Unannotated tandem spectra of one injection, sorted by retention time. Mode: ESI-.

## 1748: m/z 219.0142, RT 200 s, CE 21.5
+++ [over 50%]:
219.1749
+ [up to 15%]:
219.1304; 219.2186

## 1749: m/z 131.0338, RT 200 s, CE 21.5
+++ [over 50%]:
99.9244; 113.9249
++ [15 to 50%]:
87.0435
+ [up to 15%]:
99.0328; 131.0337

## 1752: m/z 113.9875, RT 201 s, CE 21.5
+++ [over 50%]:
68.9942; 69.9976
++ [15 to 50%]:
97.9299; 113.9875

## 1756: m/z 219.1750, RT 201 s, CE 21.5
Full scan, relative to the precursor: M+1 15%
+++ [over 50%]:
219.1749
+ [up to 15%]:
219.1307; 219.1409; 219.2188

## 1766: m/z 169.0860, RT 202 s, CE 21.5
+++ [over 50%]:
125.0958
++ [15 to 50%]:
169.0858
+ [up to 15%]:
71.0487; 128.9072

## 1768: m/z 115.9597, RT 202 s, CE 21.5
+++ [over 50%]:
99.9243
+ [up to 15%]:
115.9605

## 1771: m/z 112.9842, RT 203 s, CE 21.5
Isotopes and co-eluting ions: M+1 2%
+++ [over 50%]:
68.9942
+ [up to 15%]:
69.9696; 112.9842

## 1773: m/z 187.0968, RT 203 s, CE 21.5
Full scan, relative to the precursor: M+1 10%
+++ [over 50%]:
187.0970
++ [15 to 50%]:
113.9248; 125.0959
+ [up to 15%]:
79.9522; 97.9298; 98.9378; 99.9244; 142.9278; 159.8930

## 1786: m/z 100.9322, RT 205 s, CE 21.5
+++ [over 50%]:
100.9322
+ [up to 15%]:
51.9105; 83.9294

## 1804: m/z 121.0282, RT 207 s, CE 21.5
+++ [over 50%]:
121.0281
++ [15 to 50%]:
70.6351
+ [up to 15%]:
50.6599; 70.6309

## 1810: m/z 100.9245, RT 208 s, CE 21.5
+++ [over 50%]:
100.9245
+ [up to 15%]:
83.9294

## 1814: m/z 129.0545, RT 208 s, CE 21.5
+++ [over 50%]:
71.1944; 71.1980; 99.9241; 129.0543
++ [15 to 50%]:
50.4949; 66.6081; 71.1887; 75.7477; 77.5484; 85.0282

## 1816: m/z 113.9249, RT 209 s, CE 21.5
+++ [over 50%]:
113.9249
++ [15 to 50%]:
68.9942; 69.9976
+ [up to 15%]:
55.9999; 58.9084; 97.9297

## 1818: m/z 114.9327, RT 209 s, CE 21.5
+++ [over 50%]:
99.9243; 114.9327
+ [up to 15%]:
68.9941; 97.9298; 106.9098

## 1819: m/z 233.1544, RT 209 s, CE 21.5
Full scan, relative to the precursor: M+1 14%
+++ [over 50%]:
233.1543
+ [up to 15%]:
83.0487; 97.2659; 186.2931; 218.9805; 231.5658

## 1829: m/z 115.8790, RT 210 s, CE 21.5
+++ [over 50%]:
99.9243
+ [up to 15%]:
115.8802

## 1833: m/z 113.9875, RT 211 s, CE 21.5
+++ [over 50%]:
68.9942; 69.9975; 97.9299
+ [up to 15%]:
88.0331; 96.0998; 113.9877

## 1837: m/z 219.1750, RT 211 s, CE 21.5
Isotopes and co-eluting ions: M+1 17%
+++ [over 50%]:
219.1750
+ [up to 15%]:
70.5408

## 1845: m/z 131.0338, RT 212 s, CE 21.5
+++ [over 50%]:
99.9244; 113.9248
++ [15 to 50%]:
87.0436
+ [up to 15%]:
85.0645; 98.9378; 116.1090

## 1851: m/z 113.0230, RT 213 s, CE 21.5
+++ [over 50%]:
68.9942

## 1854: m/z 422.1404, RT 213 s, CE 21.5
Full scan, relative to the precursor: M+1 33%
+++ [over 50%]:
99.9242; 144.9222; 377.1420
++ [15 to 50%]:
100.9321; 115.9190; 249.1834
+ [up to 15%]:
56.9180

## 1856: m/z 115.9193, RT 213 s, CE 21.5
+++ [over 50%]:
115.9193
+ [up to 15%]:
70.9260; 70.9301; 99.9243

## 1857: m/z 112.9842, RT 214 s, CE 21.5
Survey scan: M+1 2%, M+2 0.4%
+++ [over 50%]:
68.9942
+ [up to 15%]:
112.9842

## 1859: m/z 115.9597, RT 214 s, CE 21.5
+++ [over 50%]:
99.9243

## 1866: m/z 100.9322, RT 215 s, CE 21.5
+++ [over 50%]:
100.9321
+ [up to 15%]:
82.9121; 83.9291

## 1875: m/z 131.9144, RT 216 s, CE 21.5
+++ [over 50%]:
115.9193
++ [15 to 50%]:
99.9243
+ [up to 15%]:
100.9322

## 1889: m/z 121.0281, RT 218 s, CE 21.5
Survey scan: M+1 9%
+++ [over 50%]:
121.0281
++ [15 to 50%]:
71.0145
+ [up to 15%]:
66.0813; 71.0187

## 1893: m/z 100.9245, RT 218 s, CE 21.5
+++ [over 50%]:
100.9246
+ [up to 15%]:
83.9291

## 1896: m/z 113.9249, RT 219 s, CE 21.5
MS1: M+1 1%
+++ [over 50%]:
113.9249
++ [15 to 50%]:
68.9942; 69.9976
+ [up to 15%]:
71.9438; 97.9299; 108.9546

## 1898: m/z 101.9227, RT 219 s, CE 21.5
+++ [over 50%]:
99.9243
++ [15 to 50%]:
101.9226

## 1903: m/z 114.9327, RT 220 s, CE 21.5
+++ [over 50%]:
99.9243; 114.9327
+ [up to 15%]:
59.0614; 68.9942; 97.9297; 105.8897; 110.8928

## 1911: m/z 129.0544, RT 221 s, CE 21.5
+++ [over 50%]:
99.9240
++ [15 to 50%]:
94.0490; 129.0539

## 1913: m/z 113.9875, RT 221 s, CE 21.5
+++ [over 50%]:
68.9942; 69.9976
++ [15 to 50%]:
97.9299; 113.9872

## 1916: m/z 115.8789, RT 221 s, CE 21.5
+++ [over 50%]:
99.9243

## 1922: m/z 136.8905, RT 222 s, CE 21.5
+++ [over 50%]:
69.5841; 136.8905
+ [up to 15%]:
59.5754; 81.3485; 90.5150; 93.0329; 97.2670; 113.1620

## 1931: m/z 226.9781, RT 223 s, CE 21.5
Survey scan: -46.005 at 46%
+++ [over 50%]:
112.9841
+ [up to 15%]:
53.0143; 68.9943; 115.9190; 167.1266

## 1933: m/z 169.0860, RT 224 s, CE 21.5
+++ [over 50%]:
125.0959
++ [15 to 50%]:
169.0857
+ [up to 15%]:
50.0768; 68.0910

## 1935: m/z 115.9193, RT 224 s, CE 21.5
+++ [over 50%]:
115.9193
+ [up to 15%]:
70.9274; 99.9243

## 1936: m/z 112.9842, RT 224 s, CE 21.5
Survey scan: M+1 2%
+++ [over 50%]:
68.9942
+ [up to 15%]:
69.3174; 112.9842

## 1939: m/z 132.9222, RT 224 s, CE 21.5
+++ [over 50%]:
115.9193
++ [15 to 50%]:
132.9222
+ [up to 15%]:
100.9321; 116.9195

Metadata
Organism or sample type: Solanum lycopersicum
Instrument: Thermo Q Exactive Plus Orbitrap
Preparation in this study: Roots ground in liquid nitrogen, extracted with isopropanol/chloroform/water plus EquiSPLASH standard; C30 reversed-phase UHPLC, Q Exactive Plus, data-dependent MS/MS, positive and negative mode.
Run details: treatment: hypoxia (48 h waterlogging); method: C30 reversed phase, negative mode; extract: isopropanol/chloroform/methanol lipid extraction; material: roots; strain: Moneymaker
Study: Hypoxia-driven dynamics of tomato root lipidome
